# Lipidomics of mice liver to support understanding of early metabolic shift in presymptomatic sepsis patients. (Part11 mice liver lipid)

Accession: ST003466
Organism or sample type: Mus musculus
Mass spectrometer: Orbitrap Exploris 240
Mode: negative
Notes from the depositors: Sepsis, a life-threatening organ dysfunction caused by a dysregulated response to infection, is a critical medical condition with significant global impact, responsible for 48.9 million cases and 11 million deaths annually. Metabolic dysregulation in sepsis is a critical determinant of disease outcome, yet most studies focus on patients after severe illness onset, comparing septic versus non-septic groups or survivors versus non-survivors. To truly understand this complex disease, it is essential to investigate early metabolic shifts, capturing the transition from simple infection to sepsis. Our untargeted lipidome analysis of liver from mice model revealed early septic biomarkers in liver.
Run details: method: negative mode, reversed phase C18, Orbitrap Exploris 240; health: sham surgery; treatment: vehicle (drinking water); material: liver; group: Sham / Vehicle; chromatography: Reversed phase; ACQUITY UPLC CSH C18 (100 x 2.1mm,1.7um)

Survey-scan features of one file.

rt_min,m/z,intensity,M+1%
6.05,922.482,1.8e5,67
6.05,934.522,1.6e5,85
6.05,683.173,1.5e5,66
6.05,828.562,1.4e5,69
6.05,866.068,1.2e5,-
6.05,976.503,1.2e5,-
6.05,1038.477,1.2e5,-
6.06,593.122,4.7e5,57
6.06,746.169,4.6e5,66
6.06,1048.505,3.7e5,57
6.06,840.531,3.4e5,61
6.06,908.517,1.6e5,-
6.06,817.151,1.4e5,-
6.06,208.977,1.2e5,-
6.06,1002.507,1.2e5,-
6.06,965.543,1.1e5,-
6.06,1054.523,1.0e5,-
6.06,856.041,1.0e5,-
6.06,709.481,9.7e4,-
6.06,964.540,9.0e4,-
6.07,892.531,2.7e5,56
6.07,1110.476,1.7e5,-
6.07,970.491,1.3e5,-
6.07,955.505,1.0e5,-
6.08,735.173,2.0e5,-
6.08,685.171,1.0e5,-
6.08,910.519,9.3e4,-
6.08,816.514,9.1e4,-
6.08,821.517,9.1e4,-
6.08,814.515,8.1e4,-
6.10,203.087,4.2e5,-
6.10,1017.085,3.1e5,-
6.10,524.080,2.1e5,40
6.10,792.516,1.8e5,-
6.10,1001.093,1.7e5,94
6.10,1103.142,1.1e5,-
6.11,919.183,4.0e5,68
6.11,922.180,3.6e5,-
6.11,989.209,3.1e5,80
6.11,1026.114,2.9e5,69
6.11,940.158,1.6e5,-
6.11,963.190,1.5e5,89
6.11,911.194,1.4e5,-
6.11,227.496,1.2e5,-
6.11,1022.490,9.3e4,-
6.12,979.139,5.0e5,55
6.12,1018.084,4.5e5,56
6.12,862.559,2.8e5,44
6.12,972.098,2.7e5,89
6.12,1003.093,2.5e5,96
6.12,804.479,2.3e5,53
6.12,820.512,2.0e5,-
6.12,201.071,1.8e5,-
6.12,991.102,1.6e5,77
6.12,866.450,1.4e5,-
6.12,907.208,1.1e5,-
6.12,377.273,1.1e5,-
6.13,991.187,3.6e5,84
6.13,859.533,3.1e5,-
6.13,921.106,2.0e5,-
6.13,923.105,1.8e5,-
6.13,913.191,1.3e5,-
6.13,896.152,1.3e5,-
6.13,227.493,1.2e5,-
6.13,961.229,1.0e5,-
6.13,418.894,9.7e4,-
6.13,655.158,9.1e4,-
6.14,921.181,5.1e5,-
6.14,1015.166,3.0e5,65
6.14,923.179,2.9e5,51
6.14,960.144,2.4e5,81
6.14,975.098,2.1e5,-
6.14,876.575,2.1e5,72
6.14,203.074,2.0e5,-
6.14,203.082,2.0e5,-
6.14,939.156,1.8e5,-
6.14,912.194,1.3e5,-
6.14,954.078,1.3e5,-
6.14,421.226,1.0e5,-
6.14,782.535,8.1e4,-
6.15,1016.085,3.6e5,-
6.15,979.076,3.1e5,-
6.15,932.134,2.0e5,81
6.15,902.216,1.6e5,-
6.15,990.103,1.5e5,-
6.15,965.109,1.4e5,-
6.15,964.109,1.1e5,-
6.16,981.077,3.2e5,57
6.16,893.155,2.8e5,-
6.16,860.538,2.0e5,-
6.16,895.154,2.0e5,-
6.16,965.187,1.2e5,-
6.17,994.185,1.7e5,-
6.17,922.108,1.3e5,-
6.17,1040.209,1.1e5,87
6.17,576.862,1.1e5,-
6.17,321.904,9.3e4,-
6.18,994.046,3.1e5,65
6.18,828.480,1.3e5,74
6.18,1104.142,1.0e5,-
6.18,1011.112,8.0e4,-
6.19,992.049,2.0e5,77
6.19,980.079,1.9e5,-
6.19,962.152,1.3e5,-
6.19,890.449,1.2e5,-
6.19,823.549,9.5e4,-
6.19,446.905,8.3e4,-
6.20,440.889,3.2e5,-
6.23,424.911,8.2e4,-
6.24,769.148,1.9e5,68
6.25,771.517,2.6e5,-
6.25,808.513,1.3e5,55
6.25,813.034,1.2e5,-
6.25,857.057,1.1e5,73
6.25,308.907,9.9e4,-
6.26,771.146,3.5e5,56
6.26,743.155,1.9e5,-
6.26,744.151,1.6e5,-
6.27,203.087,5.0e5,-
6.27,742.155,2.5e5,-
6.27,849.122,2.0e5,77
6.27,773.068,1.8e5,75
6.27,769.189,1.5e5,69
6.27,753.541,1.0e5,-
6.27,565.281,1.0e5,-
6.27,843.149,9.7e4,-
6.27,868.048,9.4e4,-
6.28,639.128,3.1e5,50
6.28,812.034,2.6e5,-
6.28,940.538,1.8e5,-
6.28,1368.355,1.2e5,-
6.28,962.475,9.6e4,-
6.29,878.522,3.6e5,-
6.29,910.520,2.4e5,-
6.29,772.521,1.4e5,-
6.29,813.193,1.4e5,56
6.29,979.513,1.2e5,-
6.29,885.520,1.1e5,-
6.29,844.150,8.4e4,-
6.30,755.174,4.2e5,62
6.30,843.549,2.8e5,57
6.30,768.188,1.8e5,-
6.30,201.071,1.7e5,-
6.30,1030.523,1.7e5,77
6.30,1154.464,1.7e5,-
6.30,988.534,1.6e5,-
6.30,306.937,1.5e5,-
6.30,229.874,1.5e5,-
6.30,952.506,1.4e5,68
6.30,1008.527,1.1e5,-
6.30,1015.480,1.1e5,-
6.30,1222.450,1.0e5,-
6.31,1092.493,2.6e5,59
6.31,1086.475,2.1e5,61
6.31,941.542,1.7e5,-
6.31,1040.479,1.2e5,88
6.31,974.495,1.1e5,-
6.31,886.517,1.1e5,-
6.31,1160.480,1.0e5,-
6.31,754.178,1.0e5,-
6.31,641.125,9.6e4,-
6.31,960.538,9.3e4,-
6.31,963.480,8.6e4,-
6.32,727.108,5.0e5,69
6.32,893.155,4.5e5,-
6.32,894.156,4.4e5,84
6.32,884.518,3.2e5,-
6.32,946.495,2.1e5,53
6.32,879.525,2.0e5,86
6.32,856.132,1.4e5,44
6.32,1030.458,1.1e5,63
6.33,933.126,3.4e5,78
6.33,204.974,2.2e5,-
6.33,911.530,1.8e5,-
6.33,1014.478,1.5e5,-
6.33,855.132,1.4e5,-
6.33,853.133,1.4e5,-
6.33,805.104,1.3e5,-
6.33,854.135,1.2e5,-
6.33,830.572,1.0e5,-
6.33,803.103,9.7e4,-
6.33,308.908,8.5e4,-
6.35,252.997,2.2e5,-
6.35,607.328,2.0e5,-
6.35,932.150,1.8e5,-
6.35,931.148,1.8e5,-
6.35,254.957,1.6e5,-
6.35,271.007,1.6e5,-
6.35,1007.149,1.3e5,81
6.35,880.153,1.2e5,64
6.35,968.487,1.1e5,-
6.35,465.246,1.0e5,-
6.35,257.955,8.8e4,-
6.36,208.977,1.0e5,-
6.36,492.109,9.8e4,-
6.37,228.960,1.8e5,-
6.38,341.049,4.8e5,-
6.39,780.479,1.3e5,50
6.40,261.892,1.3e5,-
6.40,263.889,9.5e4,-
